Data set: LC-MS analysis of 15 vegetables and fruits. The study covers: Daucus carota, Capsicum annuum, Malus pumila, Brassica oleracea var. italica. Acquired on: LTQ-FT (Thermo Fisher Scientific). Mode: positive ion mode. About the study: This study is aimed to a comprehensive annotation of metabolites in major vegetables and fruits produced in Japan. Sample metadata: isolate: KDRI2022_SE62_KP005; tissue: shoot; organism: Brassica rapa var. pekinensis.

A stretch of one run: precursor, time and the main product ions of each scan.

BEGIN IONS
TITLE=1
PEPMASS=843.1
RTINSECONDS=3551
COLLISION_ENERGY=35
825.2 28
824.0 27
811.3 35
810.4 100
805.3 15
782.9 5
780.8 4
779.4 13
771.2 23
766.2 17
760.8 18
752.3 8
695.3 12
680.0 7
649.2 15
646.2 12
632.5 40
625.4 16
592.1 16
524.2 16
501.2 5
479.6 9
454.2 8
309.2 12
END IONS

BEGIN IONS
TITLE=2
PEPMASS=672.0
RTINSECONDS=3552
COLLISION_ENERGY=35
654.2 18
653.4 31
651.4 5
635.7 18
628.0 3
627.1 39
617.6 9
608.8 3
603.0 5
599.2 6
584.0 7
568.3 17
561.5 9
550.2 100
549.2 9
546.0 7
537.6 6
511.4 6
506.4 15
450.9 13
432.3 7
420.4 12
395.2 6
393.5 7
385.3 20
359.4 6
213.2 16
197.0 10
END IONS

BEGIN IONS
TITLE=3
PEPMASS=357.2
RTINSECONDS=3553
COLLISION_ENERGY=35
347.5 2
342.2 2
339.8 3
339.2 100
329.3 1
327.0 2
326.2 2
325.2 1
321.2 14
318.3 2
315.9 4
311.0 2
307.3 1
303.0 2
297.3 1
287.0 1
283.1 2
263.2 3
245.2 3
243.1 3
241.0 1
231.0 2
227.2 2
213.0 1
197.0 2
193.0 2
187.0 1
163.1 1
END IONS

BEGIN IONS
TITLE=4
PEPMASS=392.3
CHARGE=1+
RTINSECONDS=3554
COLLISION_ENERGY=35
383.3 13
382.4 7
375.5 6
374.9 24
374.1 34
366.2 6
357.2 14
356.3 10
350.8 5
346.8 10
343.2 19
330.9 7
329.1 22
325.2 5
318.3 5
309.1 5
280.0 18
279.2 8
274.0 4
261.8 10
261.0 5
260.1 10
167.9 7
167.0 13
149.9 53
148.9 100
140.8 5
114.9 5
END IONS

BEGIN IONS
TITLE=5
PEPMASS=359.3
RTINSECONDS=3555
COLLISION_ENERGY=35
353.1 3
342.2 1
341.2 100
332.2 1
331.1 3
327.3 1
324.1 2
323.2 11
320.2 1
317.9 7
316.7 2
312.6 2
301.3 1
300.6 2
299.2 7
297.3 2
292.4 1
276.0 3
271.1 2
270.1 1
269.5 1
257.4 2
255.1 1
251.3 8
238.2 2
229.2 2
223.3 1
210.8 1
END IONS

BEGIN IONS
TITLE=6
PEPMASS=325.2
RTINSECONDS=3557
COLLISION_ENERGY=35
308.2 28
307.1 39
303.7 1
297.1 2
291.1 9
290.2 83
289.6 8
288.7 2
281.3 1
279.0 3
273.3 20
272.1 28
269.2 100
268.2 25
267.1 3
262.0 3
255.1 9
247.3 4
244.3 1
237.1 4
213.1 4
207.1 1
197.1 1
193.1 1
181.2 1
178.1 2
175.2 1
170.9 1
END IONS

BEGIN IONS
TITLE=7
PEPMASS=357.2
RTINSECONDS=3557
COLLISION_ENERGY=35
347.9 2
342.6 1
340.3 1
339.3 100
329.2 1
327.4 3
325.1 2
321.4 10
315.9 3
311.3 2
303.4 1
297.6 1
283.1 2
269.1 1
245.3 3
223.2 2
221.1 1
209.1 2
149.1 2
END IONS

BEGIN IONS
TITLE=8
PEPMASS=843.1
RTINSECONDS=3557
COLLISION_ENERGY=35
825.4 14
824.4 35
817.7 45
810.3 100
806.5 10
799.4 15
798.5 30
793.2 45
792.2 40
761.0 13
755.5 13
753.3 27
703.9 25
697.4 19
685.6 19
684.8 33
681.4 46
654.6 17
649.1 21
588.0 32
514.1 17
405.2 15
334.9 11
END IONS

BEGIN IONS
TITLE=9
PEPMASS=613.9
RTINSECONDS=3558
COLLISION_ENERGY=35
597.5 63
596.3 71
595.4 83
581.2 36
577.1 50
575.0 76
567.9 37
550.4 36
542.5 46
537.2 84
524.1 32
516.2 55
515.2 100
509.3 31
459.2 50
443.8 70
432.5 87
421.5 45
390.3 42
388.2 36
387.4 46
386.7 32
383.3 27
379.3 38
367.2 55
355.1 54
321.7 31
275.4 31
END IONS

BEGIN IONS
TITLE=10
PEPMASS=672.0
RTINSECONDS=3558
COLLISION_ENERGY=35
657.6 10
656.1 8
654.4 56
653.3 50
644.4 44
636.1 9
635.5 9
627.1 31
612.1 10
585.0 10
579.5 9
556.4 14
551.3 48
550.3 100
541.6 8
506.2 19
495.5 8
485.2 9
471.2 11
431.9 11
420.1 8
385.1 32
367.2 10
366.3 11
330.2 26
320.4 9
278.2 11
251.2 10
END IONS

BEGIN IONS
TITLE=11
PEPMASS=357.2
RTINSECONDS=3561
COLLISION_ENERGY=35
339.2 100
329.3 3
325.2 1
321.3 6
315.8 2
303.6 2
299.0 1
297.3 1
296.7 2
293.1 1
283.1 3
269.2 1
245.3 3
211.2 1
174.9 2
171.1 1
125.1 1
END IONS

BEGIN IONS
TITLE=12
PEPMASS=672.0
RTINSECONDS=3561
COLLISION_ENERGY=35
662.4 31
655.2 10
654.5 17
653.4 48
647.4 21
628.2 25
627.1 33
625.3 15
607.3 21
601.5 13
597.1 11
585.4 13
551.2 28
550.4 100
549.4 14
548.5 19
536.5 10
503.5 15
492.3 10
477.3 31
439.2 13
431.9 19
401.1 26
387.4 15
385.3 44
383.1 21
366.1 9
351.2 18
END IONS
